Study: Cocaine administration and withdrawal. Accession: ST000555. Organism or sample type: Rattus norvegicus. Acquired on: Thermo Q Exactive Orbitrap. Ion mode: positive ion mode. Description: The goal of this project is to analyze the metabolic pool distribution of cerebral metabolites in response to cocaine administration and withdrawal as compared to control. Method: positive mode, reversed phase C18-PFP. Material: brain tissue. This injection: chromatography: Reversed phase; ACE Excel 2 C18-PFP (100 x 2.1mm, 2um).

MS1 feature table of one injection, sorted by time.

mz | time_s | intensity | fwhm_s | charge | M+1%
155.2 | 141 | 3.3e4 | 21 | - | -
469.3 | 141 | 3.7e4 | 3 | - | -
397.9 | 141 | 3.2e4 | 2 | 1 | 33
440.9 | 142 | 6.3e4 | 2 | 1 | 39
144.2 | 142 | 3.7e4 | 11 | - | -
214.0 | 142 | 3.0e4 | 3 | - | -
292.3 | 142 | 3.5e4 | 2 | 1 | 26
610.3 | 142 | 3.2e4 | 6 | - | -
975.7 | 143 | 4.5e4 | 2 | - | -
162.1 | 143 | 3.6e4 | 21 | - | -
697.4 | 143 | 3.6e4 | 3 | - | -
87.2 | 143 | 6.1e4 | 19 | - | -
248.1 | 143 | 4.5e4 | 2 | - | -
344.8 | 143 | 4.1e4 | 2 | - | -
956.1 | 143 | 2.7e4 | 3 | - | -
686.5 | 144 | 3.9e4 | 3 | - | -
395.4 | 144 | 3.8e4 | 3 | - | -
262.2 | 144 | 8.1e4 | 2 | - | -
526.8 | 144 | 3.5e4 | 4 | - | -
395.9 | 144 | 3.3e4 | 3 | - | -
263.2 | 144 | 3.3e4 | 2 | - | -
375.1 | 145 | 8.5e4 | 2 | 1 | 29
512.2 | 145 | 5.6e4 | 2 | - | -
105.1 | 145 | 4.6e4 | 73 | - | -
976.2 | 145 | 3.9e4 | 3 | - | -
697.9 | 145 | 3.6e4 | 4 | - | -
413.0 | 146 | 7.4e4 | 2 | 1 | 22
693.8 | 146 | 3.0e4 | 4 | - | -
518.7 | 146 | 2.7e4 | 5 | - | -
812.9 | 146 | 5.9e4 | 3 | - | -
305.2 | 146 | 5.6e4 | 2 | - | -
651.0 | 146 | 4.7e4 | 3 | - | -
283.2 | 146 | 4.4e4 | 3 | - | -
241.0 | 146 | 4.3e4 | 3 | 1 | 21
224.1 | 147 | 1.1e5 | 2 | - | -
794.3 | 147 | 9.0e4 | 2 | - | -
314.1 | 147 | 8.4e4 | 2 | 1 | 32
237.1 | 147 | 5.9e4 | 3 | 1 | 19
253.9 | 147 | 4.9e4 | 2 | - | -
177.0 | 147 | 4.3e4 | 4 | - | -
482.6 | 147 | 4.0e4 | 2 | - | -
161.1 | 147 | 3.9e4 | 19 | - | -
477.2 | 147 | 8.3e4 | 2 | 1 | 24
494.5 | 147 | 6.0e4 | 3 | 1 | 46
545.4 | 147 | 3.4e4 | 3 | - | -
642.8 | 147 | 3.1e4 | 3 | - | -
354.1 | 147 | 4.9e4 | 3 | 1 | 28
572.4 | 147 | 3.9e4 | 2 | - | -
761.3 | 148 | 5.8e4 | 2 | - | -
494.9 | 148 | 5.0e4 | 3 | - | -
426.2 | 148 | 4.0e4 | 3 | 1 | 26
649.5 | 148 | 2.8e4 | 3 | - | -
457.1 | 148 | 7.2e4 | 2 | - | -
218.1 | 148 | 4.7e4 | 4 | - | -
173.0 | 148 | 3.4e4 | 19 | - | -
206.1 | 149 | 6.3e4 | 5 | - | -
307.1 | 149 | 4.8e4 | 2 | 1 | 21
653.1 | 149 | 4.7e4 | 2 | - | -
820.0 | 149 | 3.0e4 | 4 | - | -
94.3 | 149 | 2.9e4 | 8 | - | -
165.0 | 149 | 3.3e4 | 19 | - | -
487.2 | 149 | 2.8e4 | 3 | - | -
704.2 | 150 | 9.1e4 | 3 | - | -
180.2 | 150 | 9.0e4 | 19 | - | -
348.2 | 150 | 6.8e4 | 4 | - | -
179.2 | 150 | 3.4e4 | 3 | - | -
234.0 | 150 | 2.9e4 | 19 | - | -
228.2 | 150 | 7.1e4 | 19 | - | -
199.0 | 150 | 6.3e4 | 19 | - | -
305.2 | 150 | 3.8e4 | 2 | - | -
214.0 | 150 | 3.5e4 | 3 | - | -
143.2 | 150 | 3.3e4 | 28 | - | -
661.1 | 150 | 3.1e4 | 5 | - | -
330.1 | 150 | 2.9e4 | 7 | - | -
660.6 | 151 | 2.8e4 | 2 | - | -
797.3 | 151 | 6.1e4 | 2 | 1 | 50
639.2 | 151 | 4.4e4 | 3 | - | -
300.9 | 151 | 3.9e4 | 3 | - | -
284.3 | 151 | 2.8e4 | 4 | - | -
335.4 | 151 | 1.0e5 | 3 | - | -
364.7 | 151 | 7.7e4 | 2 | - | -
362.2 | 151 | 5.7e4 | 2 | - | -
581.4 | 151 | 5.5e4 | 3 | - | -
249.2 | 151 | 5.2e4 | 6 | - | -
452.1 | 151 | 3.7e4 | 3 | - | -
651.3 | 151 | 3.0e4 | 3 | - | -
357.9 | 152 | 1.1e5 | 1 | - | -
356.1 | 152 | 9.1e4 | 3 | - | -
361.1 | 152 | 9.1e4 | 2 | - | -
364.1 | 152 | 8.7e4 | 3 | - | -
446.0 | 152 | 7.7e4 | 2 | - | -
433.2 | 152 | 7.3e4 | 3 | - | -
432.0 | 152 | 6.9e4 | 3 | - | -
442.2 | 152 | 6.1e4 | 2 | - | -
552.6 | 152 | 5.9e4 | 3 | - | -
390.0 | 152 | 5.4e4 | 4 | - | -
556.6 | 152 | 5.2e4 | 2 | - | -
192.2 | 152 | 5.1e4 | 3 | - | -
440.3 | 152 | 5.0e4 | 3 | - | -
254.1 | 152 | 4.7e4 | 2 | - | -
453.0 | 152 | 4.6e4 | 3 | - | -
230.1 | 152 | 4.0e4 | 3 | - | -
648.2 | 152 | 3.9e4 | 3 | - | -
229.2 | 152 | 3.7e4 | 3 | - | -
638.6 | 152 | 3.6e4 | 5 | - | -
436.7 | 152 | 3.4e4 | 2 | - | -
649.0 | 152 | 3.3e4 | 3 | - | -
581.0 | 152 | 3.3e4 | 4 | - | -
774.9 | 152 | 3.2e4 | 4 | - | -
366.1 | 152 | 3.2e4 | 3 | - | -
441.0 | 152 | 3.1e4 | 3 | - | -
652.4 | 152 | 3.1e4 | 7 | - | -
381.2 | 152 | 2.9e4 | 4 | - | -
398.4 | 152 | 2.9e4 | 4 | - | -
617.5 | 152 | 2.9e4 | 3 | - | -
558.3 | 152 | 2.8e4 | 8 | - | -
710.3 | 152 | 2.8e4 | 3 | - | -
685.2 | 152 | 2.8e4 | 2 | - | -
667.8 | 152 | 2.8e4 | 3 | - | -
574.9 | 152 | 1.2e5 | 2 | - | -
597.3 | 152 | 1.1e5 | 3 | - | -
536.1 | 152 | 1.1e5 | 3 | - | -
334.5 | 152 | 9.3e4 | 1 | - | -
572.8 | 152 | 8.2e4 | 4 | - | -
585.8 | 152 | 7.3e4 | 2 | 1 | 55
599.4 | 152 | 6.1e4 | 3 | - | -
630.5 | 152 | 5.0e4 | 2 | - | -
631.4 | 152 | 4.8e4 | 2 | - | -
658.2 | 152 | 4.4e4 | 5 | - | -
582.9 | 152 | 4.3e4 | 3 | - | -
258.1 | 152 | 4.1e4 | 3 | - | -
286.0 | 152 | 3.8e4 | 3 | - | -
582.0 | 152 | 3.8e4 | 3 | - | -
389.1 | 152 | 3.6e4 | 3 | - | -
625.5 | 152 | 3.5e4 | 4 | 1 | 48
542.5 | 152 | 3.4e4 | 4 | - | -
538.1 | 152 | 3.3e4 | 2 | - | -
580.2 | 152 | 3.3e4 | 5 | - | -
564.9 | 152 | 3.3e4 | 3 | - | -
840.3 | 152 | 3.3e4 | 3 | - | -
593.8 | 152 | 3.2e4 | 6 | - | -
570.9 | 152 | 3.2e4 | 4 | - | -
543.4 | 152 | 3.1e4 | 3 | - | -
774.0 | 152 | 3.0e4 | 5 | - | -
167.3 | 153 | 1.1e5 | 3 | - | -
575.9 | 153 | 8.4e4 | 2 | - | -
724.5 | 153 | 7.5e4 | 2 | - | -
583.8 | 153 | 6.9e4 | 5 | - | -
351.0 | 153 | 6.7e4 | 2 | - | -
599.7 | 153 | 6.4e4 | 3 | - | -
373.7 | 153 | 5.3e4 | 3 | - | -
595.9 | 153 | 4.9e4 | 3 | - | -
565.1 | 153 | 4.9e4 | 3 | 1 | 54
483.1 | 153 | 4.5e4 | 2 | - | -
758.4 | 153 | 4.5e4 | 3 | - | -
603.0 | 153 | 4.2e4 | 2 | - | -
656.8 | 153 | 3.9e4 | 3 | - | -
579.1 | 153 | 3.9e4 | 3 | - | -
728.7 | 153 | 3.8e4 | 4 | 1 | 70
404.9 | 153 | 3.4e4 | 3 | - | -
455.0 | 153 | 3.3e4 | 4 | - | -
675.7 | 153 | 3.3e4 | 2 | - | -
560.0 | 153 | 3.0e4 | 1 | - | -
718.9 | 153 | 2.9e4 | 3 | - | -
588.0 | 153 | 2.8e4 | 3 | - | -
666.7 | 153 | 2.8e4 | 4 | - | -
444.8 | 153 | 9.0e4 | 4 | - | -
274.0 | 153 | 7.7e4 | 2 | 1 | 18
601.6 | 153 | 7.4e4 | 3 | - | -
589.9 | 153 | 7.0e4 | 4 | - | -
591.9 | 153 | 5.6e4 | 4 | - | -
588.9 | 153 | 5.5e4 | 2 | - | -
443.9 | 153 | 5.1e4 | 5 | - | -
593.0 | 153 | 4.1e4 | 3 | - | -
386.8 | 153 | 3.9e4 | 3 | - | -
757.3 | 153 | 3.5e4 | 2 | - | -
246.1 | 153 | 3.1e4 | 3 | - | -
456.2 | 153 | 2.9e4 | 4 | - | -
606.9 | 154 | 9.7e4 | 3 | 1 | 32
316.0 | 154 | 8.2e4 | 3 | 1 | 26
590.9 | 154 | 8.1e4 | 2 | - | -
302.0 | 154 | 7.0e4 | 3 | 1 | 30
244.9 | 154 | 6.6e4 | 2 | - | -
384.3 | 154 | 5.6e4 | 3 | - | -
110.3 | 154 | 5.5e4 | 3 | - | -
774.5 | 154 | 4.3e4 | 2 | - | -
615.0 | 154 | 3.9e4 | 5 | 1 | 39
609.1 | 154 | 3.9e4 | 3 | - | -
603.9 | 154 | 3.8e4 | 5 | 1 | 62
413.2 | 154 | 3.8e4 | 3 | - | -
611.1 | 154 | 3.5e4 | 3 | - | -
629.1 | 154 | 3.1e4 | 3 | - | -
405.7 | 154 | 2.7e4 | 5 | - | -
217.1 | 154 | 7.1e4 | 3 | - | -
367.2 | 154 | 6.1e4 | 4 | - | -
612.2 | 154 | 4.6e4 | 4 | - | -
393.2 | 154 | 4.3e4 | 3 | - | -
767.9 | 154 | 4.2e4 | 5 | - | -
674.7 | 154 | 3.7e4 | 2 | - | -
593.3 | 154 | 3.5e4 | 5 | 1 | 59
622.3 | 154 | 3.1e4 | 2 | - | -
707.1 | 154 | 2.9e4 | 8 | - | -
623.2 | 154 | 2.8e4 | 5 | - | -
291.3 | 154 | 2.8e4 | 2 | - | -
756.1 | 154 | 8.4e4 | 4 | - | -
938.6 | 154 | 5.2e4 | 2 | - | -
481.1 | 154 | 3.3e4 | 2 | - | -
216.2 | 154 | 3.1e4 | 4 | - | -
585.0 | 155 | 1.2e5 | 3 | - | -
947.6 | 155 | 1.1e5 | 2 | 1 | 44
524.0 | 155 | 9.8e4 | 7 | - | -
531.5 | 155 | 6.0e4 | 3 | - | -
947.3 | 155 | 9.5e4 | 3 | 1 | 50
755.4 | 155 | 9.1e4 | 3 | - | -
908.5 | 155 | 9.1e4 | 3 | - | -
399.2 | 155 | 6.2e4 | 3 | - | -
158.2 | 155 | 5.0e4 | 3 | - | -
709.6 | 155 | 3.4e4 | 3 | - | -
776.7 | 155 | 3.2e4 | 1 | 1 | 73
611.7 | 156 | 5.2e4 | 2 | 1 | 44
764.1 | 156 | 4.1e4 | 2 | - | -
509.6 | 156 | 3.5e4 | 2 | - | -
333.1 | 156 | 5.8e4 | 3 | - | -
486.1 | 156 | 4.3e4 | 4 | - | -
763.3 | 156 | 2.8e4 | 3 | - | -
414.0 | 157 | 1.2e5 | 2 | - | -
717.6 | 157 | 1.0e5 | 2 | - | -
311.3 | 157 | 7.7e4 | 2 | - | -
663.5 | 157 | 5.8e4 | 1 | - | -
312.3 | 157 | 5.0e4 | 2 | - | -
956.0 | 157 | 4.0e4 | 2 | 1 | 63
802.9 | 157 | 2.8e4 | 6 | - | -
722.8 | 157 | 2.7e4 | 2 | - | -
209.1 | 157 | 5.5e4 | 6 | - | -
712.7 | 157 | 5.2e4 | 3 | - | -
911.2 | 157 | 3.2e4 | 5 | - | -
899.7 | 157 | 6.1e4 | 3 | - | -
720.0 | 157 | 5.4e4 | 4 | - | -
427.1 | 157 | 5.3e4 | 2 | - | -
775.1 | 157 | 4.9e4 | 2 | 1 | 71
742.7 | 157 | 3.7e4 | 2 | - | -
966.6 | 157 | 3.6e4 | 4 | - | -
966.0 | 157 | 3.0e4 | 5 | - | -
519.1 | 157 | 2.8e4 | 4 | - | -
295.2 | 158 | 8.9e4 | 2 | 1 | 26
526.3 | 158 | 6.6e4 | 2 | - | -
691.0 | 158 | 5.6e4 | 2 | - | -
691.8 | 158 | 5.0e4 | 2 | - | -
349.2 | 158 | 4.9e4 | 2 | - | -
853.1 | 158 | 4.6e4 | 3 | - | -
327.2 | 158 | 4.1e4 | 2 | 1 | 34
527.2 | 158 | 3.8e4 | 4 | - | -
514.7 | 158 | 3.2e4 | 2 | 1 | 42
871.9 | 158 | 3.0e4 | 2 | 1 | 65
565.6 | 158 | 2.8e4 | 4 | - | -
785.2 | 158 | 7.0e4 | 3 | - | -
600.4 | 158 | 6.7e4 | 3 | - | -
199.0 | 158 | 4.7e4 | 7 | - | -
557.6 | 158 | 3.8e4 | 4 | - | -
715.6 | 158 | 3.2e4 | 4 | - | -
570.2 | 158 | 3.0e4 | 5 | - | -
784.6 | 159 | 1.1e5 | 2 | - | -
375.2 | 159 | 6.5e4 | 2 | - | -
502.3 | 159 | 5.0e4 | 4 | - | -
523.1 | 159 | 4.5e4 | 2 | - | -
929.7 | 159 | 4.2e4 | 3 | - | -
700.2 | 159 | 3.1e4 | 3 | - | -
834.6 | 159 | 8.2e4 | 4 | 1 | 33
766.1 | 159 | 4.7e4 | 3 | - | -
209.9 | 159 | 4.0e4 | 6 | - | -
529.9 | 159 | 3.6e4 | 2 | - | -
488.6 | 159 | 1.2e5 | 2 | 1 | 17
757.0 | 159 | 6.8e4 | 2 | 1 | 75
95.3 | 159 | 6.7e4 | 4 | - | -
765.5 | 159 | 6.4e4 | 2 | - | -
212.2 | 159 | 6.3e4 | 4 | - | -
930.4 | 159 | 3.2e4 | 6 | - | -
657.4 | 159 | 3.2e4 | 4 | - | -
164.1 | 159 | 3.0e4 | 7 | - | -
797.7 | 159 | 2.9e4 | 3 | - | -
251.2 | 160 | 9.5e4 | 2 | 1 | 18
267.9 | 160 | 9.1e4 | 2 | 1 | 15
650.8 | 160 | 4.6e4 | 4 | - | -
673.7 | 160 | 3.2e4 | 3 | - | -
854.3 | 160 | 4.1e4 | 2 | - | -
651.5 | 160 | 4.0e4 | 2 | - | -
451.8 | 161 | 1.0e5 | 2 | - | -
598.0 | 161 | 7.9e4 | 2 | - | -
898.4 | 161 | 6.3e4 | 2 | - | -
303.2 | 161 | 5.7e4 | 4 | - | -
857.1 | 161 | 5.5e4 | 2 | - | -
587.9 | 161 | 4.8e4 | 2 | - | -
752.1 | 161 | 3.6e4 | 2 | - | -
759.5 | 161 | 2.9e4 | 2 | - | -
701.4 | 161 | 2.7e4 | 2 | - | -
539.4 | 161 | 2.7e4 | 5 | - | -
330.9 | 161 | 5.3e4 | 2 | - | -
856.2 | 161 | 5.3e4 | 3 | - | -
231.2 | 161 | 5.2e4 | 2 | - | -
367.1 | 161 | 4.4e4 | 3 | - | -
313.1 | 161 | 3.8e4 | 9 | - | -
384.0 | 161 | 3.8e4 | 3 | - | -
329.5 | 161 | 3.3e4 | 2 | - | -
273.0 | 161 | 3.2e4 | 3 | - | -
598.7 | 161 | 3.1e4 | 4 | - | -
415.7 | 161 | 2.8e4 | 2 | - | -
347.9 | 161 | 1.0e5 | 3 | 1 | 38
855.7 | 161 | 9.9e4 | 3 | - | -
259.9 | 161 | 9.7e4 | 3 | 1 | 30
367.9 | 161 | 8.9e4 | 2 | - | -
940.3 | 161 | 6.5e4 | 3 | - | -
674.2 | 161 | 5.2e4 | 4 | - | -
369.0 | 161 | 4.6e4 | 2 | - | -
288.3 | 161 | 4.6e4 | 3 | - | -
960.8 | 161 | 4.0e4 | 4 | - | -
262.0 | 161 | 3.9e4 | 2 | - | -
156.2 | 161 | 3.8e4 | 3 | - | -
966.6 | 161 | 3.5e4 | 3 | - | -
965.0 | 161 | 3.4e4 | 2 | - | -
661.7 | 161 | 3.1e4 | 2 | - | -
614.1 | 161 | 2.9e4 | 1 | - | -
345.7 | 161 | 2.8e4 | 3 | - | -
154.2 | 162 | 1.0e5 | 2 | - | -
994.6 | 162 | 5.1e4 | 3 | - | -
460.8 | 162 | 4.7e4 | 2 | 1 | 22
369.8 | 162 | 4.4e4 | 2 | - | -
352.9 | 162 | 4.2e4 | 3 | - | -
722.5 | 162 | 4.0e4 | 3 | - | -
936.2 | 162 | 3.9e4 | 3 | 1 | 57
899.2 | 162 | 3.7e4 | 3 | - | -
723.8 | 162 | 3.6e4 | 4 | - | -
852.5 | 162 | 2.9e4 | 3 | - | -
350.9 | 162 | 9.5e4 | 3 | - | -
231.7 | 162 | 8.5e4 | 2 | - | -
704.7 | 162 | 7.6e4 | 2 | 1 | 47
350.0 | 162 | 7.0e4 | 3 | - | -
875.8 | 162 | 6.9e4 | 3 | 1 | 70
351.9 | 162 | 4.8e4 | 3 | - | -
343.9 | 162 | 3.1e4 | 2 | - | -
466.7 | 162 | 2.9e4 | 1 | - | -
747.7 | 162 | 2.9e4 | 4 | - | -
560.0 | 163 | 1.1e5 | 3 | 1 | 42
721.7 | 163 | 4.9e4 | 2 | - | -
709.6 | 163 | 3.5e4 | 4 | - | -
753.6 | 163 | 3.2e4 | 4 | - | -
209.4 | 163 | 2.7e4 | 3 | - | -
699.6 | 163 | 7.2e4 | 4 | - | -
696.6 | 163 | 5.8e4 | 4 | - | -
577.0 | 163 | 5.3e4 | 2 | - | -
701.4 | 163 | 4.1e4 | 3 | 1 | 41
573.6 | 163 | 3.9e4 | 2 | - | -
865.4 | 163 | 3.9e4 | 3 | - | -
117.3 | 163 | 3.3e4 | 9 | - | -
959.1 | 163 | 3.1e4 | 4 | - | -
826.6 | 163 | 3.0e4 | 3 | - | -
659.0 | 163 | 4.5e4 | 2 | - | -
708.0 | 163 | 4.0e4 | 3 | - | -
845.8 | 163 | 4.0e4 | 2 | - | -
711.7 | 163 | 3.9e4 | 2 | - | -
861.5 | 163 | 3.9e4 | 3 | - | -
789.6 | 163 | 3.8e4 | 5 | - | -
647.3 | 163 | 3.8e4 | 3 | - | -
519.0 | 163 | 3.3e4 | 4 | - | -
706.6 | 163 | 2.9e4 | 2 | - | -
715.3 | 163 | 2.8e4 | 3 | - | -
837.0 | 164 | 1.2e5 | 4 | - | -
692.9 | 164 | 1.1e5 | 2 | - | -
658.5 | 164 | 6.4e4 | 3 | - | -
526.8 | 164 | 6.0e4 | 2 | - | -
662.2 | 164 | 5.9e4 | 2 | 1 | 51
543.1 | 164 | 5.8e4 | 3 | - | -
536.0 | 164 | 4.9e4 | 7 | - | -
947.6 | 164 | 4.6e4 | 4 | - | -
457.3 | 164 | 4.4e4 | 3 | 1 | 30
660.9 | 164 | 4.1e4 | 4 | - | -
667.4 | 164 | 4.0e4 | 2 | 1 | 36
681.4 | 164 | 3.8e4 | 3 | - | -
694.4 | 164 | 3.5e4 | 3 | 1 | 59
568.5 | 164 | 3.3e4 | 4 | - | -
577.6 | 164 | 3.0e4 | 2 | - | -
748.7 | 164 | 3.0e4 | 4 | - | -
662.8 | 164 | 2.9e4 | 4 | - | -
895.9 | 164 | 2.9e4 | 4 | - | -
543.7 | 164 | 7.3e4 | 2 | 1 | 19
697.1 | 164 | 7.0e4 | 2 | - | -
892.8 | 164 | 6.7e4 | 4 | - | -
648.2 | 164 | 6.2e4 | 7 | - | -
184.1 | 164 | 3.9e4 | 5 | - | -
789.8 | 164 | 3.6e4 | 4 | - | -
908.0 | 164 | 3.5e4 | 4 | - | -
504.5 | 164 | 3.0e4 | 3 | - | -
517.3 | 164 | 3.0e4 | 2 | - | -
591.1 | 164 | 2.9e4 | 4 | - | -
677.0 | 165 | 4.2e4 | 4 | 1 | 54
666.0 | 165 | 4.1e4 | 2 | - | -
688.8 | 165 | 3.1e4 | 3 | - | -
824.5 | 165 | 3.0e4 | 3 | - | -
208.9 | 165 | 2.9e4 | 3 | - | -
238.1 | 165 | 9.6e4 | 2 | - | -
373.1 | 165 | 8.0e4 | 3 | - | -
